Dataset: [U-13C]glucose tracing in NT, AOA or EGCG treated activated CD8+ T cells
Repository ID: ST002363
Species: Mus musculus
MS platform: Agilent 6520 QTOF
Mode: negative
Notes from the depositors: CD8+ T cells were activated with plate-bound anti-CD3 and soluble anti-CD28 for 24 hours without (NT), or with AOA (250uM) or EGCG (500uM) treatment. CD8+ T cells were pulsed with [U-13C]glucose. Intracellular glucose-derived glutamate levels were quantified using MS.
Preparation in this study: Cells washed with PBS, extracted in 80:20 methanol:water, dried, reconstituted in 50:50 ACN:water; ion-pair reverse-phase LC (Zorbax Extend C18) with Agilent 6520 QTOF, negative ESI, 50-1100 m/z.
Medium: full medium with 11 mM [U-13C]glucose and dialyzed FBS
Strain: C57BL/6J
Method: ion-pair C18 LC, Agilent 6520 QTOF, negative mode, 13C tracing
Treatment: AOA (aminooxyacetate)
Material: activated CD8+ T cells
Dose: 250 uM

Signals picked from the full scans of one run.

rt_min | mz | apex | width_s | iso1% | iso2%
4.53 | 296.686 | 3.7e3 | 2 | - | -
4.53 | 331.654 | 3.6e3 | 3 | - | -
4.53 | 377.601 | 2.6e3 | 2 | - | -
4.53 | 1001.920 | 1.9e3 | 4 | 26 | -
4.53 | 333.651 | 1.7e3 | 3 | - | -
4.53 | 371.607 | 1.2e3 | 1 | - | -
4.54 | 222.764 | 3.6e3 | 5 | - | -
4.54 | 224.761 | 2.8e3 | 5 | - | -
4.54 | 250.737 | 2.7e3 | 4 | - | -
4.54 | 287.704 | 2.1e3 | 4 | - | -
4.54 | 999.922 | 1.7e3 | 4 | - | -
4.54 | 78.918 | 1.5e3 | 4 | - | -
4.54 | 248.740 | 1.2e3 | 4 | - | -
4.54 | 528.272 | 3.5e3 | 2 | 36 | -
4.54 | 272.945 | 3.5e3 | 2 | - | -
4.54 | 531.283 | 1.7e3 | 2 | 36 | -
4.56 | 190.927 | 1.3e3 | 13 | - | -
4.59 | 524.335 | 1.3e3 | 3 | - | -
4.60 | 162.838 | 1.8e3 | 6 | - | -
4.60 | 122.976 | 1.5e3 | 6 | - | -
4.60 | 190.927 | 1.2e3 | 4 | - | -
4.61 | 160.841 | 2.1e3 | 5 | - | -
4.61 | 129.018 | 1.4e3 | 6 | - | -
4.63 | 612.331 | 3.2e3 | 3 | 39 | -
4.63 | 464.313 | 2.5e3 | 3 | - | -
4.64 | 614.343 | 2.6e3 | 3 | 41 | -
4.65 | 144.994 | 1.7e3 | 8 | - | -
4.65 | 558.329 | 1.9e3 | 4 | 41 | 40
4.65 | 590.345 | 2.4e3 | 3 | 41 | -
4.65 | 571.370 | 1.5e3 | 3 | - | -
4.65 | 508.341 | 1.5e3 | 3 | - | -
4.67 | 506.325 | 1.3e3 | 3 | 34 | -
4.67 | 500.282 | 2.1e3 | 4 | - | -
4.67 | 556.320 | 1.8e3 | 2 | - | -
4.67 | 144.991 | 1.6e3 | 4 | - | -
4.68 | 436.283 | 3.1e3 | 3 | 31 | -
4.68 | 439.291 | 1.6e3 | 2 | - | -
4.68 | 177.039 | 3.6e3 | 9 | - | -
4.68 | 554.347 | 2.4e3 | 2 | - | -
4.70 | 564.332 | 2.2e3 | 2 | 34 | -
4.70 | 532.303 | 1.2e3 | 2 | - | -
4.71 | 530.302 | 3.3e3 | 3 | - | -
4.71 | 189.079 | 1.8e3 | 4 | - | -
4.71 | 552.358 | 1.5e3 | 2 | - | -
4.71 | 173.056 | 2.0e3 | 4 | - | -
4.71 | 187.070 | 1.7e3 | 6 | 19 | -
4.72 | 612.331 | 2.7e3 | 2 | 40 | -
4.72 | 194.995 | 1.5e3 | 5 | - | -
4.72 | 539.317 | 1.3e3 | 2 | - | -
4.72 | 614.344 | 2.6e3 | 2 | 33 | 22
4.72 | 144.993 | 1.6e3 | 11 | - | -
4.73 | 524.276 | 1.2e3 | 3 | 36 | -
4.74 | 526.324 | 2.0e3 | 2 | - | -
4.74 | 527.296 | 1.4e3 | 1 | - | -
4.74 | 571.368 | 1.3e3 | 2 | - | -
4.74 | 588.329 | 4.4e3 | 2 | 35 | -
4.74 | 590.343 | 2.1e3 | 2 | 37 | -
4.74 | 558.326 | 1.3e3 | 3 | 37 | 46
4.75 | 226.993 | 3.9e3 | 6 | - | -
4.75 | 500.278 | 2.6e3 | 3 | 33 | -
4.75 | 483.319 | 1.6e3 | 3 | - | -
4.76 | 556.321 | 1.5e3 | 2 | - | -
4.76 | 481.309 | 2.5e3 | 3 | 29 | -
4.76 | 554.347 | 2.4e3 | 2 | - | -
4.76 | 163.059 | 1.9e3 | 7 | - | -
4.76 | 503.288 | 1.3e3 | 3 | - | -
4.76 | 478.293 | 3.3e3 | 2 | 32 | -
4.76 | 436.282 | 3.0e3 | 2 | 26 | -
4.77 | 564.330 | 2.2e3 | 2 | 31 | -
4.78 | 552.357 | 1.6e3 | 2 | - | -
4.78 | 114.995 | 1.6e3 | 3 | - | -
4.78 | 553.368 | 1.2e3 | 2 | - | -
4.78 | 530.302 | 2.9e3 | 2 | 38 | 43
4.79 | 289.015 | 1.3e3 | 5 | - | -
4.80 | 538.315 | 3.2e3 | 2 | 38 | -
4.80 | 452.278 | 3.0e3 | 2 | - | -
4.80 | 455.287 | 2.3e3 | 2 | 26 | -
4.82 | 526.331 | 2.1e3 | 2 | - | -
4.83 | 500.277 | 1.9e3 | 2 | 27 | 25
4.84 | 478.293 | 2.8e3 | 2 | 31 | -
4.85 | 512.299 | 1.9e3 | 2 | - | -
4.87 | 162.838 | 2.2e3 | 5 | - | -
4.87 | 160.841 | 2.1e3 | 5 | - | -
4.87 | 231.060 | 1.3e3 | 5 | - | -
4.87 | 452.277 | 3.5e3 | 2 | 28 | -
4.87 | 455.287 | 2.6e3 | 2 | 24 | -
4.87 | 226.987 | 1.8e3 | 10 | - | -
4.88 | 128.016 | 1.3e3 | 3 | - | -
4.92 | 217.032 | 1.3e3 | 7 | - | -
4.93 | 362.070 | 1.9e3 | 5 | - | -
4.93 | 248.078 | 1.3e3 | 6 | - | -
4.93 | 357.050 | 1.3e3 | 3 | 27 | -
4.94 | 967.005 | 1.6e3 | 33 | 20 | -
4.94 | 128.013 | 1.6e3 | 14 | - | -
4.95 | 114.991 | 1.4e3 | 25 | - | -
4.96 | 243.062 | 1.4e3 | 5 | - | -
5.00 | 190.928 | 1.4e3 | 15 | - | -
5.02 | 226.985 | 1.2e3 | 8 | - | -
5.04 | 209.068 | 1.3e3 | 2 | - | -
5.04 | 175.034 | 1.4e3 | 4 | - | -
